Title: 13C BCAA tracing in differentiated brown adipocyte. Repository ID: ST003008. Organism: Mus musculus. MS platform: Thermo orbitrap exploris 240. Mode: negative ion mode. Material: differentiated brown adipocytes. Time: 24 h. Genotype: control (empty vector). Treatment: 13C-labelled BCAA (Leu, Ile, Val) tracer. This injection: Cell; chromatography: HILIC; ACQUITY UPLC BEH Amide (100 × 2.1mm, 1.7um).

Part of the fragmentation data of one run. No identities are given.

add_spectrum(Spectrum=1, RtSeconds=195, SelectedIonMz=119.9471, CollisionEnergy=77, peak_mz=[45.993,61.988,79.957,119.947], intensity=[3,100,14,6])

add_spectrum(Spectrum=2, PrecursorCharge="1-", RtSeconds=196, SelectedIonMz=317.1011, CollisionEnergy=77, peak_mz=[61.988,63.069,79.958,92.928,94.925,124.992,216.938,243.889], intensity=[75,35,79,100,94,40,35,32])

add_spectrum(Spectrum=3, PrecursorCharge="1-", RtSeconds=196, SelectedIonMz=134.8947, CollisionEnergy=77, peak_mz=[61.988,66.010,99.926,109.942,134.895], intensity=[1,2,13,4,100])

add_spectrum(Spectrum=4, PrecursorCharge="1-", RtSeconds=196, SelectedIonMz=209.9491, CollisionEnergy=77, peak_mz=[61.988,209.949], intensity=[100,31])

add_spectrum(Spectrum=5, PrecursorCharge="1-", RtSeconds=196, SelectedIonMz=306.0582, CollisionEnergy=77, peak_mz=[61.988], intensity=[100])

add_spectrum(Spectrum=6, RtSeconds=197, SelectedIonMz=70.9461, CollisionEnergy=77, peak_mz=[41.003,43.019,44.322,46.695,51.577,51.690,51.938,63.981,66.911,70.946], intensity=[11,5,3,3,3,3,3,3,3,100])

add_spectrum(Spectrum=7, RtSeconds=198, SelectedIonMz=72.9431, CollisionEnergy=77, peak_mz=[41.264,44.998,45.780,50.099,53.295,54.749,56.141,58.932,64.178,72.943], intensity=[3,20,3,4,3,4,3,3,4,100])

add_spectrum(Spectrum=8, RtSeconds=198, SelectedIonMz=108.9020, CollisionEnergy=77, peak_mz=[40.972,53.916,81.046,108.902], intensity=[3,3,4,100])

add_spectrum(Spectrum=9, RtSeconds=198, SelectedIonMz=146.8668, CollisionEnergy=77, peak_mz=[45.994,61.988,71.050,146.867], intensity=[2,59,2,100])

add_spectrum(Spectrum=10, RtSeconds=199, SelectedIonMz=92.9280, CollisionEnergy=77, peak_mz=[92.928,93.010], intensity=[100,2])

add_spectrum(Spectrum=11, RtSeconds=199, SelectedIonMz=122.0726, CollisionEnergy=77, peak_mz=[44.998,46.002,59.014,61.988,64.970,75.064,79.957,94.981,120.057,122.073], intensity=[1,13,1,9,1,46,50,21,1,100])

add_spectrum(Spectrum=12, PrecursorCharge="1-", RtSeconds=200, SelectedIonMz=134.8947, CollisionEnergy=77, peak_mz=[66.010,92.025,99.926,108.040,109.942,134.895], intensity=[2,1,14,1,2,100])

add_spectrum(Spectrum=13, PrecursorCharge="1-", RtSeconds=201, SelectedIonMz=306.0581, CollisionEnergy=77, peak_mz=[61.988], intensity=[100])

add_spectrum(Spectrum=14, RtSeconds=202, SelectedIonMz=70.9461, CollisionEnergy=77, peak_mz=[41.003,43.019,46.918,50.124,66.165,66.946,70.946], intensity=[8,2,2,2,2,2,100])

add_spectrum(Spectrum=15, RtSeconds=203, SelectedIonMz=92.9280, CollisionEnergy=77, peak_mz=[65.015,92.928], intensity=[1,100])

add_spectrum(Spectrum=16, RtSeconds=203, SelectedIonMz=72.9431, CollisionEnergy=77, peak_mz=[40.760,44.998,58.018,72.943], intensity=[2,17,3,100])

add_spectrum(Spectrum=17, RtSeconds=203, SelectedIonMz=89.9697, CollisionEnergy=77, peak_mz=[43.032,44.022,50.936,72.943], intensity=[45,57,43,100])

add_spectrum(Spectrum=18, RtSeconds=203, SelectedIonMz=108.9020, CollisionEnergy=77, peak_mz=[43.994,51.895,60.008,63.034,72.943,86.010,98.087,108.902], intensity=[8,7,7,9,21,7,7,100])

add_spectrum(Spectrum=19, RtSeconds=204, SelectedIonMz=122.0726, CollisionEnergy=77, peak_mz=[46.002,59.014,61.988,64.970,75.064,79.957,94.981,122.073], intensity=[9,3,5,3,41,100,43,93])

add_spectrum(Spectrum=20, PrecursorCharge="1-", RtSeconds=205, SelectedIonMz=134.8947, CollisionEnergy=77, peak_mz=[65.014,66.010,92.025,99.926,108.032,108.040,109.942,134.895], intensity=[1,2,1,13,1,1,1,100])

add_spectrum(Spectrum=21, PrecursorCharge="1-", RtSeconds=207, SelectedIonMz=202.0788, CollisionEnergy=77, peak_mz=[59.014,66.013,68.003,71.909,74.045,94.925,186.057], intensity=[53,33,43,40,36,100,39])

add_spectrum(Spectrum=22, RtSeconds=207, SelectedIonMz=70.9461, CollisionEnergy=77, peak_mz=[41.003,44.006,48.235,53.482,64.590,70.946], intensity=[9,3,3,3,3,100])

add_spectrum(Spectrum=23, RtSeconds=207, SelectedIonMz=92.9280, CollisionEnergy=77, peak_mz=[46.952,65.015,92.928], intensity=[1,2,100])

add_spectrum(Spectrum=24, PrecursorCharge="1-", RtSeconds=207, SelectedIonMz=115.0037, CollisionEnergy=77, peak_mz=[41.003,42.007,43.010,43.019,44.998,71.014,72.017,87.009,115.004], intensity=[12,4,7,6,10,100,2,8,28])

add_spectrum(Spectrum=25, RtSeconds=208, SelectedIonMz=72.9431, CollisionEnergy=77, peak_mz=[42.783,44.998,50.122,51.627,60.298,62.545,69.029,69.409,72.943], intensity=[4,18,4,3,3,3,3,4,100])

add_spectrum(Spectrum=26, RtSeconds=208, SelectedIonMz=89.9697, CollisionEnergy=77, peak_mz=[43.019,72.943], intensity=[30,100])

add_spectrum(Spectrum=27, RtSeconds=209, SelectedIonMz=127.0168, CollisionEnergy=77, peak_mz=[40.002,41.999,60.081,72.034,91.860,127.015], intensity=[37,91,40,41,43,100])

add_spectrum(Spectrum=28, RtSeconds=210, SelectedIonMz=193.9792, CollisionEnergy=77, peak_mz=[62.085,70.946,85.041,87.973,97.041,136.967,166.062,192.085], intensity=[4,100,6,36,5,4,6,3])

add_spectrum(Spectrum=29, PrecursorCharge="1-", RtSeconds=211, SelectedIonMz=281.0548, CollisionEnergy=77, peak_mz=[54.949,80.072,110.025,111.020,139.060,200.057,207.077,224.081,243.063], intensity=[42,43,85,72,46,49,57,75,100])

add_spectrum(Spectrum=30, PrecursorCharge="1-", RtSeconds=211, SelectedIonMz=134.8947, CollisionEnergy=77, peak_mz=[65.015,66.010,92.026,93.029,99.926,108.032,108.040,134.895], intensity=[1,1,1,1,13,1,1,100])

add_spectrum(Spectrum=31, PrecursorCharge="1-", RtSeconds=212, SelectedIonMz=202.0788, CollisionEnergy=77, peak_mz=[54.022,56.047,82.082,92.928,94.925,124.994], intensity=[60,51,62,66,100,55])

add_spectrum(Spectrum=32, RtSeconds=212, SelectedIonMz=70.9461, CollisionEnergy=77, peak_mz=[41.003,52.163,53.101,54.803,56.470,57.401,62.833,70.946], intensity=[9,3,3,3,3,3,3,100])

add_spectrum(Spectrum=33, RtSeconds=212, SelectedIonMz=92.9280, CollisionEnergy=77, peak_mz=[40.193,41.706,45.749,51.090,51.383,55.574,60.401,68.437,80.883,92.928], intensity=[1,1,1,2,1,1,1,1,1,100])

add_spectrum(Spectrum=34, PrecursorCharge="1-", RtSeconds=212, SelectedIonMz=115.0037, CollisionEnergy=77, peak_mz=[41.003,42.007,43.010,43.019,44.998,68.996,71.014,87.000,87.009,115.004], intensity=[10,4,4,7,10,2,100,2,6,26])

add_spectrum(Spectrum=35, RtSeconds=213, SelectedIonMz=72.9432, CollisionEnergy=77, peak_mz=[44.998,47.275,50.908,61.655,72.943], intensity=[30,5,5,5,100])

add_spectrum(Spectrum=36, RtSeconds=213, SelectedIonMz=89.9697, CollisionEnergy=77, peak_mz=[43.019,44.022,72.943], intensity=[47,100,38])

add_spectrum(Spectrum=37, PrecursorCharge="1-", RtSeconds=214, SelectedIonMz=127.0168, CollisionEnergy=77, peak_mz=[41.999,42.914,46.957,119.918,127.015], intensity=[100,19,19,19,54])

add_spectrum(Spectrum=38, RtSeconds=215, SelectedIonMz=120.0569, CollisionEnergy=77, peak_mz=[44.042,55.914,61.988,67.032,79.957,91.059,120.057], intensity=[5,6,36,5,78,6,100])

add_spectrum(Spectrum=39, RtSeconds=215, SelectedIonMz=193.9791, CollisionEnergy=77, peak_mz=[61.064,70.946,85.041,87.973], intensity=[3,100,4,28])

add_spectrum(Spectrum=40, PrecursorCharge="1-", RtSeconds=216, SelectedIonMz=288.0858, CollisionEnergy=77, peak_mz=[51.032,61.988,195.786], intensity=[14,100,14])

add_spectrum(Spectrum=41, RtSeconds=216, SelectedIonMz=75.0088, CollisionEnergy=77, peak_mz=[72.993,75.009], intensity=[3,100])

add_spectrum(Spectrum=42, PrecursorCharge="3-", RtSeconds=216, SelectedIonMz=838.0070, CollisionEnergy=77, peak_mz=[193.979,195.976,301.983,302.981,303.980,328.485,329.483,330.481,331.480,354.985,355.984,356.982,407.989,409.985,427.653,462.989,463.988,464.986,489.491,490.490,515.993,517.989], intensity=[48,82,68,53,58,82,100,89,58,41,45,57,41,83,49,60,41,43,45,48,48,47])

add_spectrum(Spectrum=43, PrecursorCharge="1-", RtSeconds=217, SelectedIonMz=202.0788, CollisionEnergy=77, peak_mz=[47.067,59.014,86.092,158.977,158.993,169.119], intensity=[56,100,60,74,58,60])

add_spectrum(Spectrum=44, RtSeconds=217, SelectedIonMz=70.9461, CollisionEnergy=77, peak_mz=[41.003,43.019,48.484,50.866,52.566,56.888,57.790,63.535,63.883,67.202,70.946], intensity=[16,5,3,4,3,3,4,3,4,3,100])

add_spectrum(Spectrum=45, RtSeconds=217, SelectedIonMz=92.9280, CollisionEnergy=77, peak_mz=[65.014,82.972,92.928], intensity=[3,2,100])

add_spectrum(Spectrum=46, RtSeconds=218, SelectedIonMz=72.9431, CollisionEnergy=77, peak_mz=[44.998,51.776,72.943], intensity=[31,5,100])

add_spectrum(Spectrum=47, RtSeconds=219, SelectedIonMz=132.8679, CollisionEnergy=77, peak_mz=[86.069,89.093,100.047,107.036,115.004,132.868], intensity=[1,1,1,1,2,100])

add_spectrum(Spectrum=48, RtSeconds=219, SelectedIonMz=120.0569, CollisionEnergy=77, peak_mz=[61.988,79.957,91.059,114.135,120.057], intensity=[17,43,16,5,100])

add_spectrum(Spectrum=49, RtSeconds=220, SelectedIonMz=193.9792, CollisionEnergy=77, peak_mz=[63.071,70.946,80.028,87.973,135.838,150.056], intensity=[5,100,4,26,5,4])

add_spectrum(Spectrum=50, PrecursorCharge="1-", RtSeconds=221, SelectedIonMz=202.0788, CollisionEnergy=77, peak_mz=[59.014,109.486,148.432,165.837,180.516], intensity=[89,96,86,91,100])

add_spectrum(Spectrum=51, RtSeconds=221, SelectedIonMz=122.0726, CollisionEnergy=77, peak_mz=[43.010,61.021,122.073], intensity=[5,100,40])

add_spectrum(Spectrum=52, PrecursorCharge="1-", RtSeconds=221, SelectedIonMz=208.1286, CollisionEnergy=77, peak_mz=[64.953,79.958,114.919,121.030,124.008,136.108,142.914,161.035,163.136,168.005,208.129], intensity=[12,26,16,32,35,19,13,12,14,11,100])

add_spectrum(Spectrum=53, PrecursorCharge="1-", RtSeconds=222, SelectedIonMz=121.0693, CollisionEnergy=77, peak_mz=[43.010,60.017,61.021,121.069], intensity=[5,8,100,8])

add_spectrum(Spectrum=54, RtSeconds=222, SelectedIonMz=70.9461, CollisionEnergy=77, peak_mz=[40.171,41.003,42.011,42.915,43.019,45.591,48.066,52.591,52.608,53.003,53.258,68.998,70.946], intensity=[10,100,9,9,21,10,8,9,11,40,9,15,41])

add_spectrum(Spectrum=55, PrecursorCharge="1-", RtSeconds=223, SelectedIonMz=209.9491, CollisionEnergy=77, peak_mz=[61.988,152.002,209.949], intensity=[100,3,27])

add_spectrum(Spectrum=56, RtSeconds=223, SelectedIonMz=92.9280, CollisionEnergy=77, peak_mz=[54.007,65.014,92.928], intensity=[2,2,100])

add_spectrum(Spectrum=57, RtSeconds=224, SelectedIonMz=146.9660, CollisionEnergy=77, peak_mz=[45.993,61.988], intensity=[3,100])

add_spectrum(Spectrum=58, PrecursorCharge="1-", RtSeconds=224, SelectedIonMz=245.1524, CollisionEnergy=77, peak_mz=[61.989,92.928,147.831,176.031,180.990], intensity=[70,100,20,20,55])

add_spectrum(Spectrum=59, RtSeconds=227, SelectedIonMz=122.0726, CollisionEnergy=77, peak_mz=[43.010,61.021,61.988,79.957,94.981,122.073], intensity=[5,100,10,20,9,37])

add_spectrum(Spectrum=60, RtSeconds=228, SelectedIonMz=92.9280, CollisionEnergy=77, peak_mz=[65.015,71.015,92.928], intensity=[6,5,100])

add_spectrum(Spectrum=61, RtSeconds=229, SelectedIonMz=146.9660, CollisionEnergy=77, peak_mz=[45.993,61.988], intensity=[3,100])

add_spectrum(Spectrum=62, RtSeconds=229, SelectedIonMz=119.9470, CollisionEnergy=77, peak_mz=[45.993,61.988,79.957,119.947], intensity=[3,100,8,6])

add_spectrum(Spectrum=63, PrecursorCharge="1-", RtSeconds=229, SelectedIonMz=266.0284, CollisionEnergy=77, peak_mz=[61.988,79.957,134.047,135.045,163.040,181.051,266.028], intensity=[100,2,3,6,9,31,2])
